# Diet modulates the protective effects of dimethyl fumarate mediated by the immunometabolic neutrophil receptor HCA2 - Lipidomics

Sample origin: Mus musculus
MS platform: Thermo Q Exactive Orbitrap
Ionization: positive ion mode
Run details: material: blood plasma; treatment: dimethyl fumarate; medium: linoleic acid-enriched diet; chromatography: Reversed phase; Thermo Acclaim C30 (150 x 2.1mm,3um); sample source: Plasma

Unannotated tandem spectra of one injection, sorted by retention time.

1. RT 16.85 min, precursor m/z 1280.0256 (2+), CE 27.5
#,peak_mz,Relative
1,654.614,100
2,837.686,79
3,778.606,73
4,838.691,69
5,779.610,55
6,655.622,51
7,847.594,18
8,2025.992,17
9,2158.840,16
10,820.183,16
11,376.579,13
12,456.216,12
13,448.097,11
14,448.439,11
15,187.934,9
16,202.479,9

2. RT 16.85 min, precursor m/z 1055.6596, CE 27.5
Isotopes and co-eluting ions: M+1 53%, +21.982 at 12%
#,peak_mz,Relative
1,778.610,100
2,654.616,96
3,91.954,42
4,837.682,34
5,91.948,33
6,127.073,19
7,486.296,19
8,286.709,18
9,729.180,18

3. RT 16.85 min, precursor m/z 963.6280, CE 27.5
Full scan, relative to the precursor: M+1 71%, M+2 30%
#,peak_mz,Relative
1,654.620,100
2,778.613,80
3,91.949,67
4,91.956,22
5,449.290,19
6,400.107,17
7,291.337,16
8,635.081,14
9,86.097,14
10,102.858,13

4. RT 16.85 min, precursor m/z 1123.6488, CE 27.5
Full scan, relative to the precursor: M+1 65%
#,peak_mz,Relative
1,778.614,100
2,654.618,91
3,91.952,81
4,86.097,37
5,837.674,34
6,619.095,16
7,198.862,16
8,163.053,15
9,153.884,14
10,90.008,14
11,102.072,13

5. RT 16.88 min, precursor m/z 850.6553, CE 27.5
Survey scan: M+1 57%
#,peak_mz,Relative
1,146.982,100
2,184.074,100
3,850.649,100
4,91.949,98
5,791.591,68
6,645.620,55
7,86.097,53
8,71.086,53
9,85.102,42
10,618.629,35
11,114.155,29
12,161.058,28
13,218.155,26

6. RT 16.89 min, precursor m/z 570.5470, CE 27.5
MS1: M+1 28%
#,peak_mz,Relative
1,570.546,100
2,95.086,71
3,121.102,51
4,71.086,45
5,67.055,40
6,91.951,39
7,139.102,37
8,336.012,37
9,77.071,30

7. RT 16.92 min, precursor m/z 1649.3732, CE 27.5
#,peak_mz,Relative
1,654.618,100
2,778.611,87
3,835.685,46
4,837.691,37
5,836.690,27
6,834.683,22
7,749.006,6
8,489.740,6
9,947.645,6
10,528.811,5
11,375.156,5
12,364.658,4
13,200.105,4
14,225.025,4
15,146.981,4
16,240.971,4
17,207.065,4
18,206.118,4
19,163.663,3
20,143.526,3
21,130.877,3

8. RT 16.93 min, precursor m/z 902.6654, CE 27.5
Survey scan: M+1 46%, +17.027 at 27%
#,peak_mz,Relative
1,834.681,100
2,91.952,39
3,843.608,10
4,664.602,9
5,194.058,8
6,251.135,8
7,88.114,7
8,146.982,7

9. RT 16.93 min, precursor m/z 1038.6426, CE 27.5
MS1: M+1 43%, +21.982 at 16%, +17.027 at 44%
#,peak_mz,Relative
1,834.681,100
2,91.952,22
3,751.328,9
4,720.302,8

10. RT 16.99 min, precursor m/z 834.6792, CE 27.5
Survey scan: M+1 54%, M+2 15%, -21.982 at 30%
#,peak_mz,Relative
1,834.682,100
2,184.074,1
3,91.949,1
4,91.955,1

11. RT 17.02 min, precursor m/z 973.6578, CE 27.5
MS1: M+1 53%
#,peak_mz,Relative
1,654.619,100
2,778.613,65
3,91.950,56
4,86.097,29
5,837.680,22
6,146.982,19
7,214.164,10
8,111.077,10
9,74.889,10
10,163.886,10

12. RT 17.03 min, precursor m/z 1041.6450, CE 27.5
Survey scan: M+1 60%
#,peak_mz,Relative
1,778.610,100
2,654.618,90
3,837.682,42
4,91.954,35
5,91.948,19
6,86.097,14
7,211.998,12
8,810.116,12
9,301.370,11
10,273.787,11
11,798.798,11
12,146.984,11
13,517.699,11
14,81.061,11
15,553.624,10
16,119.871,10

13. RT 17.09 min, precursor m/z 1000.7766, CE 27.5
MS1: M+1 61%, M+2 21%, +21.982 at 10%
#,peak_mz,Relative
1,641.588,100
2,91.949,77
3,71.086,69
4,367.039,41
5,720.487,38
6,85.102,37
7,472.351,35
8,219.176,34
9,107.137,33
10,174.034,33

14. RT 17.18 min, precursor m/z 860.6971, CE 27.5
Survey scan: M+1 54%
#,peak_mz,Relative
1,860.700,100
2,91.948,14
3,91.954,14
4,184.074,11
5,746.078,8
6,160.873,7

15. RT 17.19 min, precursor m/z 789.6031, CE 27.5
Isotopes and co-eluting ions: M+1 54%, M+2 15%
#,peak_mz,Relative
1,184.074,100
2,789.605,33
3,439.382,18
4,589.424,15
5,91.951,14
6,185.077,13
7,351.231,9
8,461.360,9
9,183.175,6
10,567.443,6
11,95.086,6
12,319.082,3
13,109.101,3
14,58.923,3
15,70.009,3
16,85.101,3
17,71.086,3
18,150.923,3
19,72.967,3

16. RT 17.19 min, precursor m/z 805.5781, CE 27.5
#,peak_mz,Relative
1,91.950,100
2,184.074,47
3,403.834,28
4,304.759,26
5,314.818,25
6,317.361,25
7,286.929,25
8,181.823,23
9,58.078,18

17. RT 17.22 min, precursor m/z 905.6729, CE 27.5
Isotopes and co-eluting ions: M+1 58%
#,peak_mz,Relative
1,654.620,100
2,778.615,72
3,91.952,41
4,86.097,25
5,146.982,17
6,184.073,11
7,703.501,11
8,837.678,11
9,511.751,9
10,227.069,9
11,165.793,8
12,123.139,8
13,67.983,8
14,76.047,8

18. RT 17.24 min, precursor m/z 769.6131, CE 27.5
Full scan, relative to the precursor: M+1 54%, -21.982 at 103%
#,peak_mz,Relative
1,769.613,100
2,91.954,5
3,91.948,4
4,598.066,2
5,243.272,2
6,437.787,2
7,80.981,2
8,66.063,2

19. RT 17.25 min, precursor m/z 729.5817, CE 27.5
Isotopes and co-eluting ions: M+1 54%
#,peak_mz,Relative
1,361.236,100
2,729.584,76
3,91.953,22
4,654.483,8
5,122.067,6
6,70.904,5

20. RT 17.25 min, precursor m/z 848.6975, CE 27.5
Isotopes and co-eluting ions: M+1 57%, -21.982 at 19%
#,peak_mz,Relative
1,848.697,100
2,91.954,16
3,184.074,7
4,645.286,6
5,838.840,6
6,803.123,6
7,710.864,5
8,684.540,5
9,307.829,5
10,259.271,5
11,274.936,5
12,206.237,5
13,113.039,5
14,71.105,4

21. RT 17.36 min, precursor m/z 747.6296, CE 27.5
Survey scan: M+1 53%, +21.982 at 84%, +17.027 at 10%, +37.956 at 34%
#,peak_mz,Relative
1,233.117,100
2,91.953,53
3,477.342,24
4,325.712,20
5,91.947,19
6,433.235,18
7,500.094,18
8,205.939,17
9,75.083,14

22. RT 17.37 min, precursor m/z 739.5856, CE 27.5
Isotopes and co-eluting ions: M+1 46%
#,peak_mz,Relative
1,739.580,100
2,175.122,55
3,91.952,55
4,468.374,45
5,368.210,45
6,114.877,40
7,51.896,40
8,174.197,40

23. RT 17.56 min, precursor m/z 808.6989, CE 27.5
#,peak_mz,Relative
1,264.269,100
2,184.074,40
3,252.270,15
4,91.949,14
5,250.254,12
6,282.281,12
7,630.645,5
8,146.982,5
9,197.080,4
10,91.959,4
11,102.919,4
12,85.102,4

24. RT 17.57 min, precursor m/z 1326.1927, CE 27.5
#,peak_mz,Relative
1,91.950,100
2,659.612,90
3,658.609,58
4,567.278,28
5,467.990,26
6,129.003,26

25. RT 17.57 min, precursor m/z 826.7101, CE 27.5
#,peak_mz,Relative
1,264.270,100
2,91.952,63
3,184.075,33
4,242.925,18
5,650.025,18
6,187.135,17
7,656.081,17
8,798.692,16
9,124.082,15
10,329.242,14
11,125.864,13
12,119.956,13

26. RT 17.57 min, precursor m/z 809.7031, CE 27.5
#,peak_mz,Relative
1,264.270,100
2,265.272,77
3,91.950,62
4,184.074,47
5,450.806,16
6,342.348,16
7,535.049,16
8,517.733,15
9,66.911,12

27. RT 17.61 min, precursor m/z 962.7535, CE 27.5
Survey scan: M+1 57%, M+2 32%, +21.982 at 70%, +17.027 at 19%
#,peak_mz,Relative
1,282.280,100
2,226.953,12
3,158.965,11
4,90.977,10
5,91.949,10
6,279.271,5
7,407.876,3
8,399.318,3
9,254.252,3
10,384.840,3

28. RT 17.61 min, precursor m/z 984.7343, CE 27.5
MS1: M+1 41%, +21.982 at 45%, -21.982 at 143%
#,peak_mz,Relative
1,91.949,100
2,120.966,99
3,91.955,84
4,703.464,76
5,402.240,73
6,605.495,51
7,590.969,44
8,466.304,39
9,381.256,37
10,170.844,34
11,81.028,32
12,74.953,28

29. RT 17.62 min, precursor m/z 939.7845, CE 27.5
#,peak_mz,Relative
1,184.074,100
2,86.097,8
3,496.703,6
4,591.291,5
5,91.954,5
6,91.949,4

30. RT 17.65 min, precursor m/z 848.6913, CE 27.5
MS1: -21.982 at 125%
#,peak_mz,Relative
1,848.699,100
2,91.950,43
3,91.955,19
4,184.073,17
5,574.301,16
6,367.016,16
7,141.002,15
8,274.975,13
9,226.102,13
10,72.988,12
